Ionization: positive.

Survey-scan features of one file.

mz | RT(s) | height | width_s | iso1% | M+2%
848.567 | 50 | 1.6e2 | 3 | - | -
590.720 | 50 | 1.5e2 | 5 | - | -
175.116 | 50 | 1.4e2 | 2 | - | -
947.524 | 50 | 1.2e2 | 3 | - | -
279.042 | 50 | 1.2e2 | 3 | - | -
830.593 | 50 | 9.0e1 | 4 | - | -
343.810 | 50 | 1.9e2 | 4 | - | -
120.064 | 50 | 1.8e2 | 11 | - | -
102.053 | 51 | 1.3e2 | 9 | - | -
249.034 | 51 | 1.3e2 | 7 | - | -
526.816 | 51 | 9.7e1 | 3 | - | -
270.198 | 51 | 9.3e1 | 4 | - | -
282.009 | 51 | 7.0e1 | 4 | - | -
414.740 | 51 | 5.8e1 | 4 | - | -
214.055 | 51 | 1.6e2 | 3 | - | -
382.959 | 51 | 1.1e2 | 3 | - | -
159.074 | 51 | 8.3e1 | 6 | - | -
324.914 | 51 | 7.9e1 | 4 | - | -
203.049 | 51 | 7.7e1 | 5 | - | -
176.102 | 51 | 5.9e1 | 3 | - | -
184.070 | 52 | 1.2e2 | 9 | - | -
556.055 | 52 | 9.5e1 | 2 | - | -
439.134 | 52 | 7.2e1 | 4 | - | -
138.053 | 53 | 9.5e1 | 9 | - | -
281.048 | 53 | 4.6e1 | 19 | - | -
323.067 | 54 | 1.6e2 | 2 | - | -
293.057 | 54 | 8.4e1 | 2 | - | -
297.081 | 54 | 6.8e1 | 5 | - | -
490.171 | 55 | 1.6e2 | 3 | - | -
501.944 | 55 | 1.5e2 | 3 | - | -
545.121 | 55 | 1.3e2 | 5 | - | -
247.041 | 55 | 1.2e2 | 5 | - | -
856.069 | 55 | 1.0e2 | 3 | - | -
527.141 | 55 | 9.5e1 | 3 | - | -
448.156 | 55 | 7.0e1 | 5 | - | -
351.067 | 55 | 5.1e1 | 4 | - | -
842.073 | 55 | 4.7e1 | 7 | - | -
497.983 | 55 | 1.9e2 | 5 | 26 | -
988.964 | 55 | 1.7e2 | 3 | - | -
921.013 | 55 | 1.3e2 | 7 | - | -
939.001 | 55 | 1.1e2 | 6 | - | -
337.081 | 55 | 1.1e2 | 5 | - | -
990.963 | 55 | 1.1e2 | 4 | - | -
652.220 | 55 | 9.8e1 | 6 | - | -
919.036 | 55 | 8.0e1 | 3 | - | -
1426.009 | 55 | 7.4e1 | 5 | 56 | -
622.068 | 55 | 7.3e1 | 4 | - | -
491.154 | 55 | 6.1e1 | 3 | - | -
871.039 | 55 | 6.0e1 | 7 | - | -
115.037 | 55 | 5.5e1 | 9 | - | -
1414.037 | 55 | 5.2e1 | 5 | - | -
346.042 | 56 | 1.3e2 | 3 | - | -
233.998 | 56 | 1.0e2 | 7 | - | -
141.016 | 56 | 1.0e2 | 7 | - | -
410.063 | 56 | 9.5e1 | 5 | - | -
372.106 | 56 | 6.3e1 | 6 | - | -
570.104 | 56 | 6.2e1 | 5 | - | -
490.020 | 56 | 6.0e1 | 3 | - | -
332.128 | 56 | 8.1e1 | 7 | - | -
177.038 | 57 | 1.7e2 | 10 | - | -
189.036 | 57 | 7.6e1 | 8 | - | -
499.108 | 57 | 6.9e1 | 4 | - | -
460.188 | 57 | 6.8e1 | 3 | - | -
233.054 | 57 | 4.2e1 | 3 | - | -
118.084 | 57 | 1.5e2 | 3 | - | -
665.165 | 57 | 1.0e2 | 3 | - | -
179.046 | 57 | 8.2e1 | 6 | - | -
805.139 | 58 | 9.7e1 | 4 | - | -
573.092 | 58 | 6.0e1 | 6 | - | -
1066.039 | 58 | 5.6e1 | 6 | - | -
667.039 | 58 | 5.0e1 | 5 | - | -
482.099 | 58 | 1.8e2 | 7 | 24 | -
956.954 | 58 | 1.6e2 | 6 | 40 | 45
182.027 | 58 | 1.3e2 | 7 | - | -
746.134 | 58 | 1.0e2 | 6 | - | -
822.072 | 58 | 9.7e1 | 6 | 52 | -
747.127 | 58 | 9.3e1 | 5 | - | -
875.089 | 58 | 7.5e1 | 4 | - | -
714.061 | 58 | 7.5e1 | 2 | - | -
781.125 | 58 | 6.9e1 | 5 | - | -
790.101 | 58 | 6.1e1 | 7 | - | -
853.053 | 58 | 6.0e1 | 5 | - | -
612.155 | 58 | 5.5e1 | 6 | - | -
210.061 | 58 | 5.4e1 | 2 | - | -
670.098 | 58 | 5.3e1 | 4 | - | -
817.116 | 58 | 5.3e1 | 6 | - | -
184.018 | 58 | 5.0e1 | 7 | - | -
127.037 | 58 | 4.8e1 | 15 | - | -
841.067 | 58 | 4.8e1 | 6 | - | -
572.953 | 58 | 4.7e1 | 3 | - | -
571.086 | 59 | 1.8e2 | 6 | - | -
897.061 | 59 | 1.7e2 | 4 | 52 | -
972.959 | 59 | 1.6e2 | 6 | - | -
473.154 | 59 | 1.6e2 | 3 | - | -
132.046 | 59 | 1.6e2 | 6 | - | -
504.158 | 59 | 1.4e2 | 6 | - | -
344.079 | 59 | 1.4e2 | 6 | - | -
665.155 | 59 | 1.4e2 | 5 | - | -
380.074 | 59 | 1.2e2 | 7 | - | -
325.074 | 59 | 1.2e2 | 6 | - | -
1388.035 | 59 | 1.1e2 | 5 | 61 | 101
128.051 | 59 | 1.1e2 | 6 | - | -
656.053 | 59 | 9.7e1 | 6 | - | -
917.013 | 59 | 9.4e1 | 4 | - | -
928.005 | 59 | 9.2e1 | 5 | 93 | 64
670.072 | 59 | 9.1e1 | 4 | - | -
664.101 | 59 | 9.0e1 | 4 | - | -
980.150 | 59 | 9.0e1 | 3 | - | -
1358.057 | 59 | 8.8e1 | 4 | - | -
492.985 | 59 | 8.5e1 | 6 | - | -
1392.014 | 59 | 8.5e1 | 4 | 65 | -
1406.004 | 59 | 8.5e1 | 5 | - | -
923.005 | 59 | 8.3e1 | 7 | 76 | 63
479.985 | 59 | 7.4e1 | 4 | - | -
118.031 | 59 | 6.7e1 | 6 | - | -
178.036 | 59 | 6.1e1 | 5 | - | -
1404.007 | 59 | 6.1e1 | 4 | - | -
638.035 | 59 | 6.0e1 | 5 | - | -
998.132 | 59 | 6.0e1 | 5 | - | -
1356.068 | 59 | 6.0e1 | 5 | 80 | -
922.017 | 59 | 5.9e1 | 2 | - | -
1360.049 | 59 | 5.6e1 | 4 | - | -
964.185 | 59 | 4.9e1 | 3 | - | -
737.008 | 59 | 4.5e1 | 3 | - | -
475.164 | 59 | 4.5e1 | 3 | - | -
637.027 | 59 | 4.4e1 | 4 | - | -
508.978 | 59 | 4.3e1 | 4 | - | -
774.131 | 59 | 4.3e1 | 4 | - | -
1372.053 | 59 | 1.3e2 | 4 | - | -
348.061 | 59 | 1.0e2 | 7 | - | -
640.069 | 59 | 8.7e1 | 8 | - | -
275.998 | 59 | 8.5e1 | 7 | - | -
583.202 | 59 | 8.4e1 | 5 | - | -
1375.042 | 59 | 6.7e1 | 6 | 120 | -
613.139 | 59 | 6.7e1 | 6 | - | -
940.005 | 59 | 5.6e1 | 3 | - | -
774.118 | 59 | 5.1e1 | 5 | - | -
477.150 | 59 | 5.0e1 | 4 | - | -
750.984 | 59 | 4.9e1 | 4 | - | -
676.027 | 59 | 4.6e1 | 7 | - | -
965.967 | 59 | 4.4e1 | 5 | - | -
966.969 | 60 | 1.6e2 | 7 | 41 | -
244.089 | 60 | 1.2e2 | 8 | - | -
840.078 | 60 | 1.0e2 | 8 | - | -
851.057 | 60 | 9.5e1 | 3 | 48 | -
594.058 | 60 | 7.7e1 | 7 | - | -
658.023 | 60 | 5.5e1 | 3 | - | -
330.113 | 60 | 4.9e1 | 4 | - | -
497.968 | 60 | 1.0e2 | 3 | - | -
704.026 | 60 | 9.4e1 | 6 | - | -
706.020 | 60 | 8.4e1 | 5 | - | -
973.971 | 60 | 7.8e1 | 4 | - | -
467.976 | 60 | 5.9e1 | 4 | - | -
652.037 | 60 | 5.6e1 | 4 | - | -
959.977 | 60 | 5.4e1 | 5 | 75 | -
682.986 | 60 | 5.2e1 | 6 | - | -
445.996 | 60 | 4.5e1 | 8 | - | -
131.035 | 60 | 4.2e1 | 8 | - | -
718.016 | 61 | 1.0e2 | 9 | - | -
674.021 | 61 | 8.2e1 | 5 | - | -
178.032 | 61 | 6.1e1 | 4 | - | -
414.012 | 61 | 5.7e1 | 5 | - | -
486.963 | 61 | 4.2e1 | 4 | - | -
496.981 | 62 | 7.3e1 | 3 | - | -
304.144 | 62 | 5.4e1 | 15 | - | -
281.045 | 62 | 4.7e1 | 4 | - | -
591.074 | 62 | 4.6e1 | 3 | - | -
172.973 | 63 | 5.0e1 | 3 | - | -
289.978 | 63 | 4.5e1 | 9 | - | -
535.049 | 63 | 5.3e1 | 5 | - | -
230.985 | 64 | 1.4e2 | 12 | - | -
411.002 | 64 | 8.0e1 | 10 | - | -
145.047 | 64 | 5.0e1 | 11 | - | -
533.054 | 65 | 1.0e2 | 8 | - | -
398.988 | 65 | 5.1e1 | 5 | - | -
287.033 | 65 | 5.0e1 | 4 | - | -
454.983 | 65 | 4.6e1 | 4 | - | -
233.969 | 65 | 7.3e1 | 5 | - | -
243.973 | 65 | 4.2e1 | 5 | - | -
169.970 | 66 | 4.5e1 | 5 | - | -
157.012 | 67 | 4.8e1 | 14 | - | -
186.976 | 67 | 7.1e1 | 6 | - | -
175.017 | 68 | 6.0e1 | 7 | - | -
131.033 | 69 | 6.4e1 | 14 | - | -
247.039 | 69 | 5.0e1 | 11 | - | -
449.843 | 69 | 4.3e1 | 4 | - | -
233.965 | 69 | 1.2e2 | 10 | - | -
172.975 | 69 | 6.2e1 | 15 | - | -
175.021 | 69 | 5.5e1 | 6 | - | -
357.954 | 69 | 4.9e1 | 4 | - | -
294.955 | 69 | 4.4e1 | 4 | - | -
236.949 | 70 | 1.4e2 | 5 | - | -
229.966 | 70 | 1.4e2 | 7 | - | -
250.966 | 70 | 1.1e2 | 10 | - | -
382.974 | 70 | 6.5e1 | 4 | - | -
321.955 | 70 | 6.4e1 | 7 | - | -
169.973 | 70 | 5.4e1 | 12 | - | -
234.956 | 70 | 5.1e1 | 6 | - | -
452.844 | 70 | 4.8e1 | 6 | - | -
450.845 | 70 | 4.5e1 | 4 | - | -
